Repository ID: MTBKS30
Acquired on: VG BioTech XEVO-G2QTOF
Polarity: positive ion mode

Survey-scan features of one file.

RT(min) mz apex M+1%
0.96 253.073 3.7e2 -
0.96 348.073 3.2e2 -
0.96 577.109 3.1e2 -
0.96 836.119 3.0e2 -
0.96 200.161 2.4e2 -
0.96 190.108 2.4e2 -
0.96 229.150 2.4e2 -
0.96 181.047 2.4e2 -
0.96 162.077 2.0e2 -
0.96 133.052 1.6e2 -
0.96 365.095 1.5e2 -
0.98 219.024 3.8e2 -
0.98 805.174 3.8e2 -
0.98 161.045 3.6e2 -
0.98 305.999 3.5e2 -
0.98 256.079 3.4e2 -
0.98 143.035 3.2e2 -
0.98 95.051 2.6e2 -
0.98 516.997 2.6e2 -
0.98 388.183 2.2e2 -
0.98 130.088 1.8e2 -
0.98 106.050 1.7e2 -
0.98 147.079 1.6e2 -
1.00 290.087 2.2e2 -
1.00 486.071 1.7e2 -
1.00 304.155 1.7e2 -
1.00 530.043 1.4e2 -
1.02 368.007 4.2e2 -
1.02 273.081 3.9e2 -
1.02 531.059 2.8e2 -
1.02 289.055 2.2e2 -
1.06 171.029 2.7e2 -
1.06 233.981 2.4e2 -
1.06 333.082 1.6e2 -
1.06 605.020 1.4e2 -
1.06 332.560 1.3e2 -
1.07 128.950 3.0e2 -
1.07 368.000 2.8e2 -
1.07 134.043 2.8e2 -
1.07 369.008 2.0e2 -
1.07 203.006 1.4e2 -
1.08 172.100 4.1e2 -
1.08 495.003 3.6e2 -
1.08 141.957 3.2e2 -
1.08 206.956 3.2e2 -
1.08 324.007 2.8e2 -
1.08 172.064 1.6e2 -
1.08 260.970 1.4e2 -
1.08 111.009 1.3e2 -
1.09 177.956 3.6e2 -
1.09 405.007 3.5e2 -
1.09 229.976 2.9e2 -
1.09 130.966 2.3e2 -
1.09 333.964 1.9e2 -
1.09 190.111 1.7e2 -
1.10 141.959 3.5e2 -
1.10 102.091 2.9e2 -
1.10 159.945 2.8e2 -
1.10 113.962 2.8e2 -
1.11 99.008 1.5e2 -
1.11 229.951 1.4e2 -
1.11 162.075 1.3e2 -
1.12 278.972 3.6e2 -
1.12 310.087 3.5e2 -
1.12 333.976 2.2e2 -
1.12 135.030 1.7e2 -
1.12 133.031 1.6e2 -
1.12 83.011 1.5e2 -
1.12 298.102 1.4e2 -
1.12 172.980 1.2e2 -
1.13 202.950 3.4e2 -
1.13 150.059 2.8e2 -
1.13 131.033 2.5e2 -
1.13 145.045 1.5e2 -
1.13 128.033 1.4e2 -
1.15 276.120 1.5e2 -
1.15 161.043 1.5e2 -
1.16 202.957 2.8e2 -
1.16 132.142 2.0e2 -
1.16 451.988 1.9e2 -
1.16 287.984 1.7e2 -
1.16 408.001 1.4e2 -
1.22 395.984 3.8e2 -
1.22 131.024 3.1e2 -
1.22 683.921 2.8e2 -
1.22 436.981 2.2e2 -
1.22 173.963 1.9e2 -
1.22 442.983 1.9e2 -
1.23 148.032 3.0e2 -
1.23 682.912 2.1e2 -
1.23 210.065 1.9e2 -
1.23 115.002 1.6e2 -
1.23 162.026 1.6e2 -
1.23 140.993 1.5e2 -
1.25 409.013 4.6e2 -
1.25 440.975 3.2e2 -
1.25 112.012 2.9e2 -
1.25 263.013 2.8e2 -
1.25 492.900 2.6e2 -
1.25 187.985 1.8e2 -
1.25 588.065 1.7e2 -
1.25 245.943 1.5e2 -
1.25 145.049 1.4e2 -
1.27 232.989 4.1e2 -
1.27 186.109 3.9e2 -
1.27 431.933 1.9e2 -
1.27 172.104 1.6e2 -
1.29 160.060 4.2e2 -
1.29 160.099 4.2e2 -
1.32 132.131 1.9e2 -
1.34 189.038 4.3e2 -
1.34 172.011 3.3e2 -
1.34 307.085 2.5e2 -
1.34 292.958 1.6e2 -
1.34 348.077 1.6e2 -
1.36 335.071 4.1e2 -
1.36 344.134 3.7e2 -
1.36 172.009 2.6e2 -
1.36 141.011 1.9e2 -
1.37 291.957 3.4e2 -
1.37 231.098 3.1e2 -
1.37 307.079 2.8e2 -
1.37 303.989 2.3e2 -
1.37 542.063 1.3e2 -
1.39 204.020 2.5e2 -
1.39 131.034 2.3e2 -
1.39 311.097 2.1e2 -
1.39 143.953 1.5e2 -
1.41 340.083 2.0e2 -
1.41 76.023 1.8e2 -
1.41 245.947 1.3e2 -
1.45 682.933 1.6e2 -
1.45 423.011 1.5e2 -
1.45 173.959 1.3e2 -
1.45 145.046 1.2e2 -
1.46 154.085 4.0e2 -
1.46 158.014 3.3e2 -
1.46 395.996 1.8e2 -
1.46 166.086 1.5e2 -
1.46 433.981 1.2e2 -
1.48 137.060 4.8e2 -
1.48 212.006 4.5e2 -
1.48 435.978 3.5e2 -
1.48 166.088 1.3e2 -
1.50 68.997 4.6e2 -
1.50 682.909 3.5e2 -
1.50 347.978 2.6e2 -
1.50 308.021 2.3e2 -
1.50 423.017 2.2e2 -
1.52 410.030 3.0e2 -
1.52 442.976 2.7e2 -
1.52 190.109 2.6e2 -
1.52 242.979 1.9e2 -
1.52 87.007 1.8e2 -
1.52 629.990 1.7e2 -
1.53 148.057 4.5e2 -
1.53 874.917 2.0e2 -
1.57 141.961 2.0e2 -
1.59 408.036 2.7e2 -
1.59 187.987 2.6e2 -
1.59 287.980 2.5e2 -
1.59 245.946 1.9e2 -
1.59 187.941 1.4e2 -
1.60 183.086 1.5e2 -
1.60 335.989 1.4e2 -
1.60 188.092 1.4e2 -
1.60 162.071 1.3e2 -
1.62 409.026 2.3e2 -
1.62 352.116 1.3e2 -
1.62 289.978 2.6e2 -
1.62 589.069 1.8e2 -
1.63 200.167 1.7e2 -
1.63 524.056 1.4e2 -
1.64 344.089 3.3e2 -
1.64 114.055 3.1e2 -
1.64 174.076 2.3e2 -
1.64 98.984 1.8e2 -
1.64 121.061 1.6e2 -
1.65 344.080 1.6e2 -
1.66 114.053 2.2e2 -
1.66 381.069 1.6e2 -
1.66 110.009 1.3e2 -
1.67 175.030 1.5e2 -
1.68 123.056 2.0e2 -
1.68 344.131 1.8e2 -
1.68 135.942 1.8e2 -
1.68 172.062 1.6e2 -
1.68 409.012 1.4e2 -
1.68 291.953 3.3e2 -
1.72 344.093 3.9e2 -
1.72 381.087 2.6e2 -
1.72 143.958 2.8e2 -
1.73 159.964 2.3e2 -
1.73 97.028 1.7e2 -
1.73 111.021 1.5e2 -
1.74 123.040 2.1e2 -
1.74 127.036 1.9e2 -
1.74 116.071 1.9e2 -
1.74 437.979 1.8e2 -
1.74 151.034 1.3e2 -
1.74 120.078 1.3e2 -
1.75 202.947 3.1e2 -
1.75 335.935 2.0e2 -
1.75 242.984 2.0e2 -
1.75 242.627 1.7e2 -
1.75 145.049 1.6e2 -
1.75 230.140 1.5e2 -
1.75 263.953 2.7e2 -
1.75 172.100 1.3e2 -
1.76 128.949 4.5e2 -
1.76 229.153 4.2e2 24
1.76 221.087 2.9e2 -
1.76 201.959 2.1e2 -
1.76 243.127 1.5e2 -
1.78 319.984 3.5e2 -
1.78 142.124 2.8e2 -
1.78 119.050 2.4e2 -
1.78 130.963 2.3e2 -
1.78 321.098 1.7e2 -
1.78 186.992 1.4e2 -
1.79 123.044 4.8e2 -
1.79 175.087 4.3e2 -
1.79 171.027 1.3e2 -
1.80 242.146 2.6e2 -
1.80 176.093 2.5e2 -
1.81 87.099 4.2e2 -
1.81 307.086 2.9e2 -
1.81 113.964 2.6e2 -
1.81 242.135 1.6e2 -
1.81 206.082 1.6e2 -
1.81 227.141 1.5e2 -
1.85 186.955 2.6e2 -
1.85 414.231 2.0e2 -
1.86 87.102 2.9e2 -
1.86 259.076 2.4e2 -
1.86 146.044 1.9e2 -
1.86 182.984 1.8e2 -
1.86 318.123 3.6e2 -
1.86 136.062 3.5e2 -
1.87 147.030 4.0e2 -
1.87 237.084 3.8e2 -
1.87 163.036 2.0e2 -
1.87 474.223 1.9e2 -
1.88 176.036 4.8e2 -
1.88 212.089 3.1e2 -
1.88 237.094 1.6e2 -
1.88 184.984 1.3e2 -
1.89 212.094 2.4e2 -
1.90 356.138 1.5e2 -
1.92 284.101 3.0e2 -
1.92 259.071 2.5e2 -
1.92 318.118 1.6e2 -
1.92 437.980 1.6e2 -
1.92 139.040 1.3e2 -
1.93 166.089 4.1e2 -
1.93 158.004 2.6e2 -
1.93 169.977 2.0e2 -
1.93 114.971 1.4e2 -
1.93 157.049 1.2e2 -
1.93 267.099 3.3e2 -
1.93 137.048 2.0e2 -
1.93 109.026 1.4e2 -
1.94 308.093 3.5e2 -
1.94 186.072 2.4e2 -
1.94 242.980 1.6e2 -
1.95 186.078 3.9e2 -
1.95 346.116 2.0e2 -
1.95 171.995 1.5e2 -
1.95 263.962 1.4e2 -
1.96 326.138 4.7e2 -
1.96 204.983 1.4e2 -
1.96 237.085 4.6e2 -
1.96 241.158 4.1e2 -
1.96 291.090 1.9e2 -
1.96 263.954 1.8e2 -
1.96 116.056 1.3e2 -
1.99 157.015 3.5e2 -
1.99 259.078 2.9e2 -
1.99 605.224 2.5e2 -
1.99 116.052 1.6e2 -
1.99 149.932 1.4e2 -
1.99 157.012 4.2e2 -
1.99 291.079 2.5e2 -
1.99 291.950 2.1e2 -
1.99 289.051 1.8e2 -
1.99 306.040 1.7e2 -
2.00 128.950 4.5e2 -
2.00 163.040 3.1e2 -
2.00 138.092 3.1e2 -
2.00 605.240 2.8e2 -
2.00 197.080 2.5e2 -
2.00 114.052 2.4e2 -
2.00 111.007 2.2e2 -
2.00 251.137 1.9e2 -
2.00 169.978 1.9e2 -
2.01 123.041 2.8e2 -
2.01 171.990 1.5e2 -
2.01 349.086 1.5e2 -
2.01 171.029 1.4e2 -
2.01 202.951 4.5e2 -
2.01 184.982 2.5e2 -
2.01 151.037 2.3e2 -
2.01 606.236 1.8e2 -
2.01 335.948 1.3e2 -
2.02 123.045 3.4e2 -
2.02 302.088 2.0e2 -
2.02 291.954 2.0e2 -
2.02 303.090 1.8e2 -
2.02 204.066 1.8e2 -
2.02 242.985 1.7e2 -
2.02 163.091 4.6e2 -
2.02 157.010 2.5e2 -
2.02 113.965 2.1e2 -
2.02 477.119 2.0e2 -
2.02 204.090 1.7e2 -
2.03 355.102 2.6e2 -
2.03 282.135 2.0e2 -
2.04 127.037 4.6e2 -
2.04 148.060 2.6e2 -
2.04 209.092 2.6e2 -
2.04 114.054 2.2e2 -
2.04 204.078 2.1e2 -
2.04 182.080 1.6e2 -
2.04 325.152 1.5e2 -
2.04 263.951 1.4e2 -
2.04 182.989 1.3e2 -
2.05 186.956 2.7e2 -
2.05 110.020 2.2e2 -
2.05 163.061 2.0e2 -
2.05 302.084 1.5e2 -
2.05 175.022 1.3e2 -
2.05 233.983 3.3e2 -
2.05 169.108 3.3e2 -
2.05 153.039 1.8e2 -
2.05 351.109 1.6e2 -
2.05 144.067 1.5e2 -
2.05 130.008 1.5e2 -
2.05 97.028 1.4e2 -
2.06 306.106 2.7e2 -
2.06 477.133 2.6e2 -
2.06 169.099 2.4e2 -
2.06 480.243 1.8e2 -
2.06 318.025 1.6e2 -
2.07 606.233 3.8e2 -
2.07 318.039 3.2e2 -
2.07 258.096 1.7e2 -
2.07 98.984 1.5e2 -
2.07 408.148 1.4e2 -
2.07 109.028 1.4e2 -
2.07 159.962 1.3e2 -
2.07 127.039 4.3e2 -
2.07 145.049 4.0e2 -
2.07 308.087 2.6e2 -
2.07 182.984 2.3e2 -
2.07 197.055 1.9e2 -
2.07 163.056 1.8e2 -
2.07 167.088 1.6e2 -
2.07 85.029 1.6e2 -
2.08 282.150 1.7e2 -
2.08 304.082 1.6e2 -
2.08 271.070 1.3e2 -
2.09 476.109 2.6e2 -
2.09 319.047 2.3e2 -
2.10 308.093 2.3e2 -
2.10 318.045 1.8e2 -
2.10 307.087 1.4e2 -
2.10 113.963 2.7e2 -
2.10 603.220 1.9e2 -
2.10 310.186 1.8e2 -
2.11 506.133 3.2e2 -
2.11 210.076 2.8e2 -
2.11 157.013 2.0e2 -
2.11 197.062 2.0e2 -
2.11 341.130 1.6e2 -
2.11 293.124 1.4e2 -
2.11 349.093 1.3e2 -
2.14 345.148 2.7e2 -
2.14 489.211 2.2e2 -
2.15 286.145 3.0e2 -
2.15 225.090 2.3e2 -
2.15 127.569 2.3e2 -
2.15 169.976 2.0e2 -
2.15 182.068 1.9e2 -
2.15 308.196 1.7e2 -
2.15 152.069 1.7e2 -
2.15 169.046 1.6e2 -
2.15 88.110 1.5e2 -
2.16 607.243 2.3e2 -
2.16 388.123 1.4e2 -
2.16 179.029 1.4e2 -
2.17 139.038 4.8e2 -
2.17 181.047 3.8e2 -
2.17 150.075 3.2e2 -
2.17 313.093 2.9e2 -
2.17 253.158 2.5e2 -
2.17 111.043 2.1e2 -
2.17 197.046 1.7e2 -
2.17 373.101 1.7e2 -
2.17 147.931 1.3e2 -
2.18 426.025 4.7e2 -
